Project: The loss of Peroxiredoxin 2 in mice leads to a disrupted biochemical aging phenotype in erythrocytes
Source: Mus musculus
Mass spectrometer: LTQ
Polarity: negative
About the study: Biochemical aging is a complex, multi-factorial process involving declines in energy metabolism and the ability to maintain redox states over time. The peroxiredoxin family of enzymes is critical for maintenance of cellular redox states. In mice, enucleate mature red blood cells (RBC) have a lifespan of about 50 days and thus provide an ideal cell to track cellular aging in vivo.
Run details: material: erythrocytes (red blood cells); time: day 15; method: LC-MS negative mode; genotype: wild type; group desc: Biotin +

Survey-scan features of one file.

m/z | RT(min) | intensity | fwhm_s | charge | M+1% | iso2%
364.9 | 0.54 | 2.6e4 | 2 | 1 | 16 | 7
265.0 | 0.55 | 5.1e5 | 3 | 1 | 4 | 3
132.1 | 0.55 | 1.2e5 | 3 | - | - | -
530.8 | 0.55 | 6.1e4 | 3 | 1 | 6 | 4
339.0 | 0.56 | 2.3e4 | 3 | - | - | -
185.0 | 0.57 | 1.2e5 | 3 | 1 | 6 | -
450.8 | 0.57 | 2.7e4 | 2 | - | - | -
167.0 | 0.57 | 2.1e4 | 3 | - | - | -
362.8 | 0.59 | 4.9e4 | 2 | 1 | 9 | -
283.0 | 0.59 | 2.8e4 | 3 | - | - | -
380.7 | 0.59 | 2.3e4 | 2 | - | - | -
487.9 | 0.60 | 2.4e4 | 3 | - | - | -
195.0 | 0.61 | 3.9e5 | 3 | - | - | -
292.9 | 0.61 | 2.4e5 | 3 | 1 | 1 | 3
390.7 | 0.61 | 2.2e5 | 3 | 1 | 1 | 4
488.6 | 0.61 | 1.6e5 | 2 | - | - | -
143.0 | 0.61 | 1.4e5 | 3 | 1 | 5 | -
586.5 | 0.61 | 6.7e4 | 2 | - | - | -
171.1 | 0.61 | 3.7e4 | 3 | 1 | 11 | -
130.1 | 0.61 | 2.3e4 | 3 | - | - | -
684.4 | 0.61 | 1.7e4 | 3 | - | - | -
506.1 | 0.62 | 2.2e4 | 2 | - | - | -
585.8 | 0.62 | 1.7e4 | 2 | - | - | -
603.7 | 0.62 | 1.7e4 | 2 | 1 | 23 | -
252.5 | 0.62 | 1.7e4 | 2 | - | - | -
708.8 | 0.63 | 1.2e5 | 2 | 1 | 21 | 14
305.1 | 0.63 | 9.4e4 | 2 | - | - | -
305.9 | 0.63 | 4.2e4 | 3 | - | - | -
806.7 | 0.63 | 3.9e4 | 2 | 1 | 18 | 20
146.1 | 0.63 | 3.7e4 | 3 | - | - | -
565.1 | 0.63 | 2.6e4 | 3 | - | - | -
904.4 | 0.63 | 1.6e4 | 3 | - | - | -
133.0 | 0.64 | 3.1e5 | 2 | 1 | 2 | -
611.2 | 0.64 | 1.5e5 | 4 | 1 | 27 | -
207.0 | 0.64 | 4.1e4 | 2 | - | - | -
244.0 | 0.64 | 1.7e4 | 3 | - | - | -
135.0 | 0.64 | 1.1e5 | 3 | - | - | -
302.9 | 0.64 | 3.1e4 | 3 | - | - | -
195.9 | 0.65 | 6.7e4 | 3 | 1 | 21 | -
193.8 | 0.65 | 6.0e4 | 2 | - | - | -
461.7 | 0.65 | 3.2e4 | 2 | - | - | -
459.6 | 0.65 | 2.0e4 | 3 | - | - | -
355.5 | 0.65 | 1.6e4 | 3 | - | - | -
462.4 | 0.66 | 5.9e4 | 2 | - | - | -
460.4 | 0.66 | 5.1e4 | 2 | - | - | -
515.3 | 0.66 | 5.0e4 | 3 | - | - | -
197.9 | 0.66 | 3.7e4 | 2 | - | - | -
463.7 | 0.66 | 3.4e4 | 3 | - | - | -
464.6 | 0.66 | 3.2e4 | 5 | 1 | 48 | -
356.5 | 0.66 | 2.8e4 | 3 | - | - | -
141.1 | 0.66 | 2.7e4 | 3 | - | - | -
329.0 | 0.66 | 2.7e4 | 2 | - | - | -
182.0 | 0.66 | 2.5e4 | 2 | - | - | -
330.1 | 0.66 | 1.7e4 | 2 | - | - | -
99.2 | 0.66 | 1.8e5 | 4 | 1 | 5 | -
201.0 | 0.66 | 2.6e4 | 3 | - | - | -
200.1 | 0.66 | 1.9e4 | 3 | - | - | -
119.0 | 0.67 | 1.4e5 | 1 | - | - | -
125.1 | 0.67 | 1.4e5 | 3 | - | - | -
214.9 | 0.67 | 4.4e4 | 2 | - | - | -
127.1 | 0.67 | 4.1e4 | 3 | - | - | -
109.1 | 0.67 | 3.2e4 | 1 | - | - | -
111.0 | 0.67 | 2.7e4 | 1 | - | - | -
193.0 | 0.67 | 2.5e4 | 3 | - | - | -
199.0 | 0.67 | 2.3e4 | 3 | - | - | -
225.0 | 0.67 | 1.8e4 | 3 | - | - | -
176.9 | 0.67 | 1.8e4 | 1 | - | - | -
305.1 | 0.68 | 1.8e5 | 2 | - | - | -
633.3 | 0.68 | 7.8e4 | 2 | 1 | 54 | 27
219.0 | 0.68 | 5.2e4 | 4 | - | - | -
202.8 | 0.68 | 4.8e4 | 2 | - | - | -
212.9 | 0.68 | 4.5e4 | 3 | - | - | -
312.6 | 0.68 | 3.8e4 | 3 | - | - | -
655.4 | 0.68 | 3.6e4 | 4 | - | - | -
334.6 | 0.68 | 3.5e4 | 3 | 1 | 29 | -
428.6 | 0.68 | 3.5e4 | 3 | - | - | -
693.0 | 0.68 | 3.4e4 | 3 | - | - | -
567.8 | 0.68 | 3.3e4 | 2 | - | - | -
137.1 | 0.68 | 3.1e4 | 2 | - | - | -
252.6 | 0.68 | 2.9e4 | 3 | - | - | -
571.6 | 0.68 | 2.8e4 | 3 | - | - | -
624.6 | 0.68 | 2.8e4 | 3 | - | - | -
522.7 | 0.68 | 2.8e4 | 3 | 1 | 45 | -
484.6 | 0.68 | 2.8e4 | 2 | - | - | -
418.7 | 0.68 | 2.7e4 | 2 | - | - | -
671.2 | 0.68 | 2.7e4 | 3 | - | - | -
518.6 | 0.68 | 2.7e4 | 2 | - | - | -
532.5 | 0.68 | 2.5e4 | 4 | - | - | -
613.3 | 0.68 | 2.5e4 | 2 | 1 | 61 | -
444.4 | 0.68 | 2.5e4 | 3 | - | - | -
498.6 | 0.68 | 2.4e4 | 2 | - | - | -
606.3 | 0.68 | 2.4e4 | 6 | - | - | -
592.3 | 0.68 | 2.4e4 | 3 | - | - | -
649.2 | 0.68 | 2.3e4 | 4 | - | - | -
513.8 | 0.68 | 2.3e4 | 3 | - | - | -
412.6 | 0.68 | 2.3e4 | 1 | - | - | -
446.5 | 0.68 | 2.3e4 | 2 | - | - | -
776.5 | 0.68 | 2.3e4 | 4 | - | - | -
220.9 | 0.68 | 2.3e4 | 3 | - | - | -
551.4 | 0.68 | 2.2e4 | 2 | - | - | -
566.6 | 0.68 | 2.2e4 | 3 | - | - | -
346.8 | 0.68 | 2.2e4 | 3 | - | - | -
398.6 | 0.68 | 2.1e4 | 3 | - | - | -
650.2 | 0.68 | 1.9e4 | 3 | - | - | -
700.0 | 0.68 | 1.7e4 | 6 | - | - | -
520.6 | 0.68 | 1.7e4 | 3 | - | - | -
657.5 | 0.68 | 1.7e4 | 5 | - | - | -
659.5 | 0.68 | 1.6e4 | 5 | - | - | -
442.1 | 0.68 | 1.6e4 | 2 | - | - | -
860.2 | 0.68 | 1.6e4 | 3 | - | - | -
541.9 | 0.68 | 1.5e4 | 4 | - | - | -
474.6 | 0.68 | 1.5e4 | 5 | - | - | -
145.1 | 0.68 | 4.5e5 | 5 | - | - | -
244.8 | 0.68 | 2.0e5 | 5 | - | - | -
228.8 | 0.68 | 1.6e5 | 3 | - | - | -
344.5 | 0.68 | 1.1e5 | 2 | - | - | -
366.6 | 0.68 | 8.4e4 | 2 | - | - | -
450.4 | 0.68 | 7.7e4 | 2 | - | - | -
266.8 | 0.68 | 7.0e4 | 2 | - | - | -
328.7 | 0.68 | 5.5e4 | 4 | - | - | -
250.7 | 0.68 | 5.3e4 | 3 | - | - | -
488.5 | 0.68 | 4.3e4 | 2 | - | - | -
388.7 | 0.68 | 4.2e4 | 2 | 1 | 36 | -
434.5 | 0.68 | 4.2e4 | 2 | - | - | -
372.7 | 0.68 | 4.2e4 | 1 | - | - | -
472.5 | 0.68 | 4.1e4 | 3 | - | - | -
129.1 | 0.68 | 4.1e4 | 4 | - | - | -
466.8 | 0.68 | 3.8e4 | 3 | - | - | -
360.6 | 0.68 | 3.6e4 | 5 | - | - | -
456.6 | 0.68 | 3.3e4 | 3 | - | - | -
490.6 | 0.68 | 3.3e4 | 2 | - | - | -
404.6 | 0.68 | 3.3e4 | 3 | - | - | -
540.1 | 0.68 | 3.1e4 | 2 | - | - | -
649.8 | 0.68 | 3.1e4 | 5 | 1 | 62 | -
382.5 | 0.68 | 3.0e4 | 2 | - | - | -
511.6 | 0.68 | 3.0e4 | 4 | - | - | -
328.1 | 0.68 | 3.0e4 | 2 | - | - | -
492.7 | 0.68 | 2.9e4 | 2 | - | - | -
604.2 | 0.68 | 2.8e4 | 3 | 1 | 52 | -
532.8 | 0.68 | 2.6e4 | 5 | - | - | -
516.6 | 0.68 | 2.6e4 | 3 | - | - | -
618.4 | 0.68 | 2.5e4 | 4 | 1 | 55 | -
566.3 | 0.68 | 2.5e4 | 4 | - | - | -
534.5 | 0.68 | 2.5e4 | 4 | - | - | -
639.7 | 0.68 | 2.5e4 | 2 | - | - | -
500.8 | 0.68 | 2.5e4 | 5 | - | - | -
586.6 | 0.68 | 2.5e4 | 6 | - | - | -
493.8 | 0.68 | 2.5e4 | 3 | - | - | -
554.9 | 0.68 | 2.4e4 | 4 | - | - | -
246.9 | 0.68 | 2.4e4 | 6 | - | - | -
510.8 | 0.68 | 2.4e4 | 4 | - | - | -
408.8 | 0.68 | 2.4e4 | 3 | - | - | -
582.7 | 0.68 | 2.3e4 | 3 | - | - | -
672.1 | 0.68 | 2.3e4 | 4 | - | - | -
574.6 | 0.68 | 2.2e4 | 3 | - | - | -
588.3 | 0.68 | 2.2e4 | 2 | 1 | 59 | -
541.4 | 0.68 | 2.2e4 | 4 | - | - | -
654.6 | 0.68 | 2.2e4 | 3 | - | - | -
530.5 | 0.68 | 2.2e4 | 2 | - | - | -
352.8 | 0.68 | 2.1e4 | 4 | - | - | -
482.4 | 0.68 | 2.1e4 | 2 | - | - | -
623.6 | 0.68 | 2.1e4 | 3 | - | - | -
621.4 | 0.68 | 2.0e4 | 2 | - | - | -
685.7 | 0.68 | 2.0e4 | 5 | - | - | -
529.8 | 0.68 | 2.0e4 | 2 | - | - | -
504.6 | 0.68 | 2.0e4 | 2 | - | - | -
480.5 | 0.68 | 2.0e4 | 1 | - | - | -
416.8 | 0.68 | 2.0e4 | 3 | - | - | -
537.7 | 0.68 | 2.0e4 | 5 | - | - | -
617.2 | 0.68 | 2.0e4 | 3 | - | - | -
471.7 | 0.68 | 1.9e4 | 2 | - | - | -
632.7 | 0.68 | 1.9e4 | 6 | - | - | -
404.3 | 0.68 | 1.9e4 | 5 | - | - | -
676.5 | 0.68 | 1.9e4 | 5 | - | - | -
675.5 | 0.68 | 1.9e4 | 5 | - | - | -
665.4 | 0.68 | 1.8e4 | 3 | - | - | -
593.7 | 0.68 | 1.8e4 | 4 | - | - | -
653.5 | 0.68 | 1.8e4 | 2 | - | - | -
544.2 | 0.68 | 1.8e4 | 3 | - | - | -
476.6 | 0.68 | 1.7e4 | 4 | - | - | -
584.8 | 0.68 | 1.7e4 | 3 | - | - | -
526.3 | 0.68 | 1.7e4 | 2 | - | - | -
607.4 | 0.68 | 1.7e4 | 3 | - | - | -
496.8 | 0.68 | 1.7e4 | 4 | - | - | -
877.9 | 0.68 | 1.7e4 | 3 | - | - | -
406.7 | 0.68 | 1.7e4 | 3 | - | - | -
536.0 | 0.68 | 1.7e4 | 7 | - | - | -
499.6 | 0.68 | 1.7e4 | 3 | - | - | -
538.5 | 0.68 | 1.6e4 | 4 | - | - | -
320.8 | 0.68 | 1.6e4 | 6 | - | - | -
468.5 | 0.68 | 1.6e4 | 3 | - | - | -
525.5 | 0.68 | 1.6e4 | 3 | - | - | -
902.5 | 0.68 | 1.6e4 | 4 | - | - | -
630.5 | 0.68 | 1.5e4 | 4 | - | - | -
533.6 | 0.68 | 1.5e4 | 5 | - | - | -
422.8 | 0.68 | 1.5e4 | 3 | - | - | -
806.1 | 0.68 | 1.5e4 | 4 | - | - | -
497.8 | 0.68 | 1.5e4 | 4 | - | - | -
161.0 | 0.69 | 2.7e5 | 6 | 1 | 5 | 10
260.8 | 0.69 | 6.8e4 | 5 | - | - | -
179.1 | 0.69 | 6.2e4 | 2 | - | - | -
426.1 | 0.69 | 5.7e4 | 1 | 1 | 40 | -
173.0 | 0.69 | 5.0e4 | 2 | 1 | 17 | -
282.9 | 0.69 | 4.5e4 | 5 | - | - | -
550.4 | 0.69 | 3.5e4 | 3 | - | - | -
189.0 | 0.69 | 3.2e4 | 3 | - | - | -
272.9 | 0.69 | 3.0e4 | 2 | - | - | -
559.5 | 0.69 | 3.0e4 | 3 | - | - | -
122.2 | 0.69 | 2.8e4 | 5 | - | - | -
718.2 | 0.69 | 2.8e4 | 3 | 1 | 52 | -
485.8 | 0.69 | 2.7e4 | 3 | 1 | 43 | -
575.6 | 0.69 | 2.6e4 | 4 | - | - | -
547.5 | 0.69 | 2.5e4 | 3 | - | - | -
662.5 | 0.69 | 2.5e4 | 2 | - | - | -
350.1 | 0.69 | 2.4e4 | 2 | - | - | -
560.7 | 0.69 | 2.4e4 | 4 | 1 | 57 | -
448.0 | 0.69 | 2.3e4 | 3 | - | - | -
256.9 | 0.69 | 2.3e4 | 2 | - | - | -
481.2 | 0.69 | 2.2e4 | 2 | - | - | -
506.7 | 0.69 | 2.1e4 | 4 | - | - | -
696.3 | 0.69 | 2.1e4 | 5 | 1 | 53 | -
616.8 | 0.69 | 2.1e4 | 6 | - | - | -
620.3 | 0.69 | 2.1e4 | 3 | - | - | -
769.0 | 0.69 | 2.1e4 | 3 | - | - | -
448.9 | 0.69 | 2.1e4 | 4 | - | - | -
726.4 | 0.69 | 2.1e4 | 2 | - | - | -
464.9 | 0.69 | 2.1e4 | 5 | - | - | -
570.6 | 0.69 | 2.0e4 | 2 | - | - | -
596.3 | 0.69 | 2.0e4 | 4 | - | - | -
609.9 | 0.69 | 2.0e4 | 5 | - | - | -
514.4 | 0.69 | 2.0e4 | 5 | - | - | -
512.7 | 0.69 | 2.0e4 | 2 | - | - | -
704.2 | 0.69 | 1.9e4 | 2 | - | - | -
572.0 | 0.69 | 1.9e4 | 5 | - | - | -
452.8 | 0.69 | 1.9e4 | 5 | - | - | -
288.9 | 0.69 | 1.9e4 | 4 | - | - | -
502.0 | 0.69 | 1.8e4 | 3 | - | - | -
715.2 | 0.69 | 1.8e4 | 4 | - | - | -
734.1 | 0.69 | 1.8e4 | 3 | - | - | -
509.8 | 0.69 | 1.7e4 | 4 | - | - | -
686.6 | 0.69 | 1.6e4 | 5 | - | - | -
366.0 | 0.69 | 1.6e4 | 5 | - | - | -
597.4 | 0.69 | 1.6e4 | 3 | - | - | -
343.9 | 0.69 | 1.5e4 | 7 | - | - | -
875.3 | 0.69 | 1.5e4 | 3 | - | - | -
151.0 | 0.70 | 2.9e5 | 3 | 1 | 8 | -
469.6 | 0.70 | 4.2e4 | 2 | 1 | 47 | -
106.5 | 0.70 | 3.6e4 | 4 | - | - | -
385.7 | 0.70 | 2.6e4 | 4 | - | - | -
475.7 | 0.70 | 2.5e4 | 4 | - | - | -
588.8 | 0.70 | 2.5e4 | 3 | - | - | -
507.6 | 0.70 | 2.4e4 | 5 | - | - | -
572.3 | 0.70 | 2.2e4 | 3 | - | - | -
549.3 | 0.70 | 2.1e4 | 2 | - | - | -
307.2 | 0.70 | 2.1e4 | 6 | - | - | -
648.6 | 0.70 | 2.0e4 | 5 | - | - | -
721.8 | 0.70 | 1.9e4 | 3 | 1 | 66 | -
833.7 | 0.70 | 1.8e4 | 3 | - | - | -
751.4 | 0.70 | 1.6e4 | 3 | - | - | -
720.5 | 0.70 | 1.6e4 | 3 | - | - | -
449.9 | 0.70 | 1.6e4 | 5 | - | - | -
666.8 | 0.70 | 1.6e4 | 3 | - | - | -
763.1 | 0.70 | 1.6e4 | 3 | - | - | -
746.7 | 0.70 | 1.5e4 | 4 | 1 | 76 | -
668.5 | 0.70 | 1.5e4 | 4 | - | - | -
186.1 | 0.71 | 1.3e6 | 3 | 1 | 8 | 3
232.1 | 0.71 | 2.1e5 | 3 | 1 | 12 | -
150.3 | 0.71 | 6.5e4 | 4 | - | - | -
269.2 | 0.71 | 6.3e4 | 3 | - | - | -
411.0 | 0.71 | 6.2e4 | 3 | 1 | 30 | 25
222.1 | 0.71 | 5.7e4 | 3 | 1 | 18 | 30
267.9 | 0.71 | 5.2e4 | 3 | - | - | -
276.1 | 0.71 | 4.9e4 | 3 | 1 | 19 | -
369.8 | 0.71 | 4.6e4 | 3 | 1 | 33 | -
184.2 | 0.71 | 3.9e4 | 3 | - | - | -
307.9 | 0.71 | 3.7e4 | 4 | - | - | -
292.0 | 0.71 | 3.5e4 | 3 | - | - | -
407.8 | 0.71 | 3.2e4 | 4 | - | - | -
229.9 | 0.71 | 3.2e4 | 3 | - | - | -
594.8 | 0.71 | 2.9e4 | 3 | - | - | -
678.6 | 0.71 | 2.8e4 | 4 | 1 | 56 | -
285.0 | 0.71 | 2.6e4 | 3 | - | - | -
591.5 | 0.71 | 2.6e4 | 3 | 1 | 54 | -
577.6 | 0.71 | 2.3e4 | 4 | - | - | -
685.2 | 0.71 | 2.2e4 | 3 | - | - | -
825.8 | 0.71 | 2.2e4 | 3 | - | - | -
637.3 | 0.71 | 2.2e4 | 4 | 1 | 58 | -
579.1 | 0.71 | 2.1e4 | 3 | - | - | -
412.0 | 0.71 | 2.1e4 | 5 | - | - | -
721.2 | 0.71 | 2.0e4 | 4 | - | - | -
691.2 | 0.71 | 1.9e4 | 3 | - | - | -
254.1 | 0.71 | 1.8e4 | 4 | - | - | -
288.0 | 0.71 | 1.8e4 | 4 | - | - | -
576.7 | 0.71 | 1.8e4 | 5 | - | - | -
622.4 | 0.71 | 1.7e4 | 3 | - | - | -
754.9 | 0.71 | 1.7e4 | 3 | - | - | -
823.2 | 0.71 | 1.7e4 | 2 | 1 | 63 | -
631.7 | 0.71 | 1.6e4 | 3 | - | - | -
821.0 | 0.71 | 1.6e4 | 2 | 1 | 70 | -
390.8 | 0.71 | 1.6e4 | 5 | - | - | -
766.2 | 0.71 | 1.5e4 | 3 | - | - | -
185.3 | 0.71 | 2.9e5 | 3 | - | - | -
270.0 | 0.71 | 1.6e5 | 3 | 1 | 12 | 11
373.0 | 0.71 | 1.4e5 | 2 | 1 | 13 | 10
252.0 | 0.71 | 4.6e4 | 3 | - | - | -
395.1 | 0.71 | 4.5e4 | 3 | 1 | 32 | -
372.1 | 0.71 | 3.6e4 | 3 | - | - | -
231.1 | 0.71 | 3.5e4 | 4 | - | - | -
410.0 | 0.71 | 2.5e4 | 3 | - | - | -
391.8 | 0.71 | 2.5e4 | 4 | - | - | -
183.1 | 0.71 | 2.4e4 | 3 | - | - | -
737.6 | 0.71 | 2.3e4 | 3 | - | - | -
716.5 | 0.71 | 2.1e4 | 3 | - | - | -
661.0 | 0.71 | 2.0e4 | 2 | - | - | -
596.9 | 0.71 | 2.0e4 | 4 | - | - | -
824.4 | 0.71 | 1.9e4 | 4 | - | - | -
658.6 | 0.71 | 1.8e4 | 5 | - | - | -
757.9 | 0.71 | 1.8e4 | 4 | - | - | -
226.0 | 0.71 | 1.8e4 | 3 | - | - | -
394.1 | 0.71 | 1.7e4 | 3 | - | - | -
314.0 | 0.71 | 1.7e4 | 4 | - | - | -
664.9 | 0.71 | 1.6e4 | 4 | 1 | 61 | -
569.6 | 0.71 | 1.6e4 | 5 | - | - | -
245.9 | 0.71 | 1.6e4 | 4 | - | - | -
167.1 | 0.71 | 1.6e4 | 5 | - | - | -
770.1 | 0.71 | 1.6e4 | 4 | - | - | -
298.0 | 0.71 | 1.5e4 | 2 | - | - | -
778.6 | 0.71 | 1.5e4 | 3 | - | - | -
781.8 | 0.71 | 1.5e4 | 2 | - | - | -
285.9 | 0.72 | 1.3e5 | 3 | - | - | -
453.6 | 0.72 | 4.9e4 | 4 | - | - | -
469.8 | 0.72 | 3.7e4 | 4 | - | - | -
353.9 | 0.72 | 3.2e4 | 4 | - | - | -
124.1 | 0.72 | 2.8e4 | 4 | - | - | -
368.9 | 0.72 | 2.7e4 | 4 | - | - | -
656.7 | 0.72 | 2.1e4 | 2 | - | - | -
636.4 | 0.72 | 1.9e4 | 5 | - | - | -
661.9 | 0.72 | 1.8e4 | 2 | 1 | 46 | -
323.9 | 0.72 | 1.7e4 | 5 | - | - | -
670.4 | 0.72 | 1.6e4 | 5 | 1 | 62 | -
491.7 | 0.73 | 2.9e4 | 4 | - | - | -
694.4 | 0.73 | 1.9e4 | 4 | - | - | -
429.9 | 0.73 | 1.6e4 | 3 | - | - | -
578.7 | 0.73 | 1.6e4 | 2 | - | - | -
330.7 | 0.73 | 1.6e4 | 4 | - | - | -
648.2 | 0.73 | 1.5e4 | 6 | - | - | -
260.1 | 0.73 | 1.5e4 | 6 | - | - | -
720.1 | 0.74 | 2.0e4 | 3 | - | - | -
572.8 | 0.74 | 1.5e4 | 2 | - | - | -
427.9 | 0.74 | 1.5e4 | 6 | - | - | -
328.1 | 0.75 | 1.8e4 | 2 | - | - | -
306.1 | 0.76 | 8.0e4 | 3 | - | - | -
154.1 | 0.76 | 1.6e4 | 3 | - | - | -
355.1 | 0.77 | 4.4e4 | 3 | 1 | 20 | 8
130.2 | 0.77 | 2.2e4 | 3 | - | - | -
346.1 | 0.78 | 6.9e4 | 2 | 1 | 16 | -
228.1 | 0.82 | 4.6e4 | 2 | - | - | -
113.1 | 0.83 | 2.4e4 | 3 | - | - | -
107.0 | 0.87 | 9.3e4 | 117 | - | - | -
288.1 | 0.88 | 3.9e4 | 3 | 1 | 13 | 3
127.1 | 1.00 | 1.8e4 | 4 | - | - | -
151.1 | 1.11 | 3.9e5 | 3 | 1 | 7 | 5
455.0 | 1.19 | 2.4e4 | 2 | 1 | 26 | 14
135.1 | 1.21 | 2.3e4 | 3 | - | - | -
168.0 | 1.28 | 9.6e4 | 2 | 1 | 9 | -
229.8 | 1.28 | 1.7e4 | 2 | 1 | 17 | -
661.9 | 1.32 | 8.5e5 | 2 | 1 | 23 | 5
218.1 | 1.39 | 2.9e4 | 2 | 1 | 17 | -
222.9 | 1.39 | 1.5e4 | 2 | - | - | -
133.2 | 1.41 | 9.7e5 | 2 | 1 | 7 | -
178.9 | 1.41 | 3.3e4 | 2 | 1 | 9 | -
194.9 | 1.41 | 2.6e4 | 2 | 1 | 13 | -
224.1 | 1.43 | 2.4e4 | 2 | 1 | 19 | -
377.0 | 1.44 | 1.8e4 | 2 | 1 | 22 | -
138.1 | 1.52 | 6.6e4 | 2 | 1 | 12 | -
122.3 | 1.53 | 2.1e4 | 16 | - | - | -
121.1 | 1.63 | 5.3e4 | 3 | - | - | -
122.4 | 1.72 | 1.5e4 | 4 | - | - | -
435.0 | 1.78 | 9.9e4 | 2 | 1 | 21 | 8
193.1 | 1.84 | 1.7e4 | 2 | 1 | 19 | -
435.0 | 1.89 | 5.3e4 | 2 | 1 | 26 | 10
240.1 | 1.89 | 4.4e4 | 2 | 1 | 21 | -
172.2 | 1.90 | 6.3e5 | 2 | 1 | 9 | 1
345.0 | 1.90 | 2.0e4 | 2 | 1 | 19 | 4
218.0 | 1.90 | 2.0e4 | 2 | - | - | -
171.4 | 1.91 | 6.2e4 | 2 | - | - | -
208.2 | 2.14 | 1.7e6 | 2 | 1 | 13 | 2
417.0 | 2.14 | 2.9e5 | 2 | 1 | 27 | 5
625.8 | 2.14 | 5.2e4 | 2 | 1 | 27 | 9
254.0 | 2.15 | 5.8e4 | 2 | - | - | -
416.0 | 2.15 | 5.0e4 | 2 | - | - | -
624.9 | 2.15 | 2.3e4 | 2 | - | - | -
253.2 | 2.15 | 2.0e4 | 3 | - | - | -
359.2 | 2.20 | 2.6e4 | 2 | 1 | 20 | 6
115.2 | 2.52 | 4.0e4 | 3 | - | - | -
122.9 | 2.65 | 7.8e4 | 45 | - | - | -
178.1 | 2.76 | 1.9e4 | 2 | - | - | -
274.8 | 2.85 | 4.4e4 | 2 | 1 | 6 | -
213.0 | 2.86 | 6.7e4 | 3 | - | - | -
122.4 | 2.88 | 1.9e4 | 5 | - | - | -
